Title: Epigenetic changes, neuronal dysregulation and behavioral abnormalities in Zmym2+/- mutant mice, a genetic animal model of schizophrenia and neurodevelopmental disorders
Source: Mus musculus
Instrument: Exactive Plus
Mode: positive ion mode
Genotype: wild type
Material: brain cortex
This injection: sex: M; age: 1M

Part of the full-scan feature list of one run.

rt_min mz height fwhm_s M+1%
7.97 930.486 3.4e5 4 104
7.97 366.140 3.0e5 4 15
7.97 949.460 2.5e5 4 94
7.97 274.093 2.4e5 4 -
7.97 794.921 1.6e5 4 60
7.97 1006.450 1.0e5 4 -
7.97 783.930 9.9e4 4 75
7.98 772.939 6.3e5 4 89
7.98 532.471 1.2e5 3 39
7.98 929.513 1.1e5 3 -
7.98 952.467 4.1e5 5 99
7.98 960.450 2.5e5 4 97
7.98 510.489 7.7e4 4 -
7.98 961.454 1.4e5 5 -
7.98 805.912 9.9e4 4 91
7.98 449.376 7.7e4 9 -
7.99 701.560 3.3e5 4 41
7.99 723.541 7.9e4 3 52
8.02 721.587 2.4e5 3 47
8.02 519.440 1.0e5 7 -
8.02 425.400 1.7e5 12 -
8.02 431.385 8.1e4 3 -
8.03 430.379 1.7e5 3 -
8.03 226.952 9.8e4 46 -
8.03 452.364 9.2e4 5 -
8.03 429.373 1.6e5 4 -
8.04 480.412 7.6e4 10 -
8.06 692.523 2.6e5 4 42
8.06 723.503 9.0e4 5 61
8.06 728.523 1.2e5 4 47
8.06 874.545 9.2e4 5 50
8.06 838.561 8.7e4 4 39
8.06 915.570 8.2e4 3 60
8.06 597.490 8.3e4 5 -
8.07 457.272 1.8e5 35 -
8.08 924.477 1.9e5 4 58
8.08 902.496 4.1e5 4 51
8.08 475.379 1.3e5 8 -
8.08 442.426 9.1e4 11 32
8.09 778.539 7.9e5 4 47
